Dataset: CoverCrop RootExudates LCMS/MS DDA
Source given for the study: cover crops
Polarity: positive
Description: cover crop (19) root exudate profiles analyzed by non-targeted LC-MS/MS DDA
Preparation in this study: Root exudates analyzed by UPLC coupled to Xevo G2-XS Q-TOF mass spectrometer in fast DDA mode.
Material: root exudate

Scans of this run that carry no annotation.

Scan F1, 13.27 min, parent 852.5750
852.571,100 / 224.141,7 / 579.521,6 / 843.432,6 / 807.542,5 / 430.102,5
604.529,5 / 223.063,4 / 767.460,4 / 409.078,4

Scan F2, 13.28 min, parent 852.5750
852.570,100 / 811.397,13 / 223.066,12 / 117.094,9 / 767.500,9 / 210.117,8
129.056,7 / 547.134,7 / 355.081,6 / 429.099,6

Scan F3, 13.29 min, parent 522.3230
282.052,100 / 223.061,80 / 423.254,80 / 109.103,76 / 345.112,72 / 394.326,72
433.234,72

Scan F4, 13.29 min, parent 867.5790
867.590,100 / 441.309,15 / 365.270,10 / 283.302,9 / 605.405,8 / 270.230,6
117.098,5 / 524.593,5 / 115.069,5 / 719.346,5

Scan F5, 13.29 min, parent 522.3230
240.247,100 / 266.191,84 / 460.301,77 / 367.791,73 / 225.071,68 / 462.236,66
170.042,57 / 243.097,55 / 378.267,52 / 226.178,50

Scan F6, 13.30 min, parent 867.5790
867.590,100 / 291.173,15 / 663.256,11 / 710.486,9 / 185.160,8 / 101.098,8
169.192,6 / 664.450,6 / 699.887,6 / 341.339,5

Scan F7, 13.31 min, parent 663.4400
663.435,100 / 618.582,61 / 607.385,52 / 343.112,49 / 589.469,49 / 89.064,44
127.151,42 / 523.250,38 / 151.118,37 / 422.842,37

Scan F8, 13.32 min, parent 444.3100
341.022,100 / 207.073,77 / 260.245,50 / 106.073,41 / 360.731,40 / 357.801,32
151.151,30 / 161.044,28 / 144.929,27 / 409.385,27

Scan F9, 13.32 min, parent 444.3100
174.035,100 / 194.070,93 / 427.366,93 / 137.137,85 / 288.129,81 / 362.235,78
384.265,78 / 324.983,74 / 227.202,67

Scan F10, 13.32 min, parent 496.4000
455.315,100 / 327.183,11 / 217.091,9 / 456.325,9 / 457.310,7 / 246.142,6
151.119,6 / 249.147,5 / 455.342,5 / 408.263,5

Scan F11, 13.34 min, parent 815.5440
815.544,100 / 648.375,15 / 772.922,9 / 272.943,8 / 485.417,7 / 251.185,7
131.045,7 / 750.934,6 / 562.028,6 / 407.285,5

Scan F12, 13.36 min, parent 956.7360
525.356,100 / 477.323,81 / 227.200,62 / 215.175,61 / 874.879,61 / 592.526,55
227.186,41 / 786.465,36 / 575.415,35 / 228.219,33

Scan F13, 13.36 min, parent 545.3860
505.355,100 / 391.197,89 / 535.212,78 / 202.228,64 / 448.300,64 / 187.114,58
259.238,58 / 525.321,56 / 262.196,53 / 456.442,53

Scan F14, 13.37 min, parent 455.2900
356.256,100 / 77.040,48 / 133.100,48 / 326.965,48 / 153.089,40 / 338.185,39
171.010,37 / 233.226,35 / 166.164,34 / 373.961,34

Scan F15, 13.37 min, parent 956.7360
956.728,100 / 390.225,20 / 368.334,10 / 227.204,9 / 227.184,7 / 287.236,5
632.436,5 / 829.153,5 / 889.612,5 / 612.516,5

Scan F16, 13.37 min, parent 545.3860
481.292,100 / 148.131,95 / 420.782,74 / 457.447,69 / 115.847,62 / 483.179,62
127.074,59 / 219.141,59 / 273.257,59 / 319.194,56

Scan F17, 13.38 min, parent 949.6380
949.642,100 / 497.385,15 / 667.615,11 / 914.564,11 / 518.482,10 / 804.069,9
529.367,8 / 932.756,8 / 473.395,7 / 767.456,7

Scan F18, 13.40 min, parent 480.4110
441.296,100 / 298.284,24 / 197.185,17 / 368.132,16 / 319.177,11 / 369.139,11
439.368,9 / 147.116,9 / 441.325,7 / 309.309,7

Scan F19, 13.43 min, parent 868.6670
868.673,100 / 227.199,14 / 851.706,6 / 526.398,5 / 811.669,4 / 846.012,3
731.447,3 / 809.190,3 / 862.142,3 / 770.592,3

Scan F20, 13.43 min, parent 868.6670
868.673,100 / 227.208,10 / 227.198,7 / 610.276,4 / 218.159,3 / 369.362,3
787.947,3 / 369.376,3 / 175.124,3 / 227.219,3

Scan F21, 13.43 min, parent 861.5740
861.569,100 / 350.764,2 / 359.702,2 / 277.196,2 / 634.467,2 / 205.157,2
280.168,2 / 491.144,2 / 615.397,2 / 117.085,2

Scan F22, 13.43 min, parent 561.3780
517.359,100 / 281.166,77 / 499.484,64 / 248.173,58 / 292.154,47 / 220.179,45
156.044,42 / 163.141,36 / 391.366,34 / 177.003,33

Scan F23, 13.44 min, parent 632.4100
531.414,100 / 257.119,63 / 295.179,63 / 224.131,60 / 151.032,55 / 431.351,55
261.183,50 / 203.175,48 / 420.344,48 / 494.377,45

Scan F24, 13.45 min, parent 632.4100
632.414,100 / 215.137,20 / 115.077,18 / 555.316,15 / 525.420,15 / 222.106,14
417.341,12 / 489.386,12 / 309.275,11 / 360.313,11

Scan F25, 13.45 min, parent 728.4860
728.494,100 / 687.449,5 / 493.292,4 / 117.091,4 / 615.495,4 / 388.135,3
693.637,3 / 711.556,3 / 400.972,3 / 455.308,3

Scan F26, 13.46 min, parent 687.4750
687.484,100 / 652.657,6 / 347.302,4 / 544.412,4 / 124.089,4 / 637.122,4
523.422,4 / 315.265,4 / 646.383,4 / 542.381,3

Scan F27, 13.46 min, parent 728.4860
728.494,100 / 506.074,3 / 710.482,3 / 355.072,3 / 493.320,3 / 629.556,3
687.436,3 / 720.824,2 / 224.160,2 / 617.224,2

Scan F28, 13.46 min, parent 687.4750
299.182,100 / 215.087,55 / 279.229,46 / 488.288,40 / 89.064,35 / 675.401,33
265.170,32 / 311.296,32 / 569.877,31 / 133.085,29

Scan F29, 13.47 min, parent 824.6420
824.643,100 / 227.209,32 / 762.569,11 / 491.380,10 / 545.533,8 / 768.444,8
331.220,7 / 492.377,7 / 537.248,6 / 228.199,6

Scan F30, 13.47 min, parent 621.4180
151.154,100 / 99.043,81 / 158.121,69 / 419.261,69 / 153.090,64 / 227.196,61
525.254,61 / 164.079,56 / 349.241,56 / 297.128,53

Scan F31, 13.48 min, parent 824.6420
824.649,100 / 491.381,8 / 779.245,7 / 228.207,7 / 772.633,6 / 771.599,6
263.094,6 / 677.661,4 / 509.371,4 / 551.506,4

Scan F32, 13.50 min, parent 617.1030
517.283,100 / 577.400,77 / 112.901,72 / 581.404,57 / 303.255,50 / 428.363,50
600.463,47 / 327.268,43 / 575.489,42 / 117.094,33

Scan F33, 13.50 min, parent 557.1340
89.064,100 / 175.135,99 / 511.318,61 / 557.132,60 / 467.430,45 / 420.236,42
328.194,36 / 343.132,36 / 511.120,33 / 525.385,33

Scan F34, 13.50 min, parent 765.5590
765.551,100 / 602.153,40 / 299.743,37 / 724.239,37 / 175.124,31 / 204.158,28
540.424,26 / 117.094,22 / 367.276,22 / 222.095,20

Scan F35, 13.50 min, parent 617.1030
617.110,100 / 611.453,9 / 239.146,7 / 427.306,6 / 181.065,5 / 546.342,5
576.463,5 / 599.498,5 / 135.102,5 / 424.216,5

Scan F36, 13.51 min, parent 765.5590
233.187,100 / 117.092,51 / 646.505,32 / 523.393,25 / 689.975,19 / 502.240,17
262.194,16 / 210.077,13 / 467.394,13 / 99.085,13

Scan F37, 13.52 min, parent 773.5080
166.135,100 / 291.212,32 / 224.011,31 / 175.140,30 / 568.463,26 / 277.223,24
468.220,24 / 233.246,21 / 631.571,21 / 139.144,20

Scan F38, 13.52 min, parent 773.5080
101.102,100 / 291.216,62 / 602.505,60 / 532.248,53 / 512.424,49 / 115.081,47
270.699,47 / 149.134,44 / 628.543,44 / 733.514,44

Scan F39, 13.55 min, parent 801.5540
219.177,100 / 785.572,6 / 220.168,5 / 720.969,5 / 220.182,5 / 756.437,4
543.550,3

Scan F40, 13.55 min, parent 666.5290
227.199,100 / 227.206,52 / 199.167,51 / 228.216,21 / 231.165,12 / 630.422,11
497.108,10 / 585.339,9 / 631.476,8 / 238.146,8

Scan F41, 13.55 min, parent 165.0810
124.086,100 / 124.094,86 / 121.068,26 / 107.057,23 / 83.057,14 / 107.069,8
122.086,8 / 109.072,7 / 148.092,7 / 91.053,6

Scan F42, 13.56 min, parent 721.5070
721.505,100 / 461.246,35 / 613.564,11 / 403.225,9 / 319.150,8 / 709.041,7
157.142,6 / 223.116,6 / 476.207,6 / 481.310,6

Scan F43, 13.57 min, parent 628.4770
133.086,100 / 177.123,22 / 415.247,22 / 517.387,22 / 610.507,17 / 283.264,14
345.176,13 / 505.438,13 / 235.177,12 / 423.356,12

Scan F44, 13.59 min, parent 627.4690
590.508,100 / 133.083,97 / 417.177,97 / 415.272,82 / 123.116,74 / 503.834,74
508.458,74 / 561.371,74 / 529.451,68 / 336.224,66

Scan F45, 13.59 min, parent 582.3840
227.204,100 / 436.006,44 / 555.322,41 / 565.382,38 / 181.080,37 / 163.077,35
457.242,27 / 155.153,24 / 312.175,23 / 249.196,21

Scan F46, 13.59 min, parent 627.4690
491.368,100 / 309.206,70 / 177.107,68 / 586.994,66 / 442.127,51 / 145.064,45
221.140,45 / 239.148,45 / 467.817,45 / 593.435,45

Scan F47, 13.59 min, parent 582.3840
513.390,100 / 384.252,78 / 227.206,76 / 343.023,76 / 543.029,63 / 564.443,57
167.067,52 / 341.102,52 / 347.228,52 / 564.511,46

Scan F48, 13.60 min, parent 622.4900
227.202,100 / 199.172,9 / 252.207,8 / 141.172,6 / 421.230,6 / 119.959,6
281.051,6 / 283.179,6 / 297.263,6 / 297.292,5

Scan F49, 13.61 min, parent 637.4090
327.145,100 / 185.194,83 / 502.163,83 / 335.711,81 / 601.384,81 / 372.327,75
259.055,72 / 596.961,72 / 224.163,69 / 458.333,69

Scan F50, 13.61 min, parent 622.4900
227.202,100 / 273.183,11 / 467.424,10 / 447.255,10 / 312.033,10 / 83.083,9
236.175,9 / 199.166,8 / 209.159,8 / 311.309,8

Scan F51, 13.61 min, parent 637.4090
637.406,100 / 95.090,26 / 239.159,21 / 489.292,19 / 581.385,16 / 597.350,15
607.423,15 / 483.222,14 / 311.289,13 / 467.312,13

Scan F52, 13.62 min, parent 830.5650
830.559,100 / 355.071,35 / 355.085,28 / 281.056,23 / 537.504,17 / 709.944,10
514.395,9 / 610.288,9 / 221.091,8 / 122.924,8

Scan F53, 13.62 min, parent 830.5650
830.565,100 / 355.069,12 / 355.082,10 / 812.722,8 / 429.073,8 / 579.381,8
281.051,7 / 577.133,7 / 579.894,6 / 424.356,6

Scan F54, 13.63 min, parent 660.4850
173.106,100 / 158.135,84 / 185.079,84 / 660.484,69 / 311.309,69 / 513.372,58
572.000,46 / 259.160,43 / 439.308,39 / 579.352,37

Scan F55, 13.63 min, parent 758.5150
758.523,100 / 571.111,5 / 177.169,5 / 633.387,4 / 374.189,3 / 176.010,3
483.186,3 / 458.272,3 / 101.062,3 / 541.355,3

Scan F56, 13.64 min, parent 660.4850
185.081,100 / 311.299,59 / 312.302,41 / 185.091,41 / 129.021,28 / 139.986,26
329.325,26 / 358.399,24 / 259.151,18 / 257.262,17

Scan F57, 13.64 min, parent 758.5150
758.523,100 / 291.165,7 / 653.067,4 / 422.296,4 / 293.247,3 / 342.041,3
636.479,3 / 270.257,3 / 415.039,3 / 526.450,3

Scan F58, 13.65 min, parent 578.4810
227.201,100 / 227.212,22 / 228.210,16 / 178.113,10 / 328.980,8 / 73.046,6
429.282,4 / 277.174,4 / 357.070,3 / 360.120,3

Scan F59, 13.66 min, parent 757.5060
757.512,100 / 638.373,4 / 558.341,3 / 258.169,3 / 485.133,3 / 565.522,3
691.401,3 / 208.986,3 / 415.043,2 / 475.021,2

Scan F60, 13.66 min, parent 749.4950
673.180,100 / 283.272,77 / 332.222,72 / 403.285,72 / 677.463,57 / 671.564,53
133.096,51 / 550.324,51 / 603.486,51 / 638.465,51
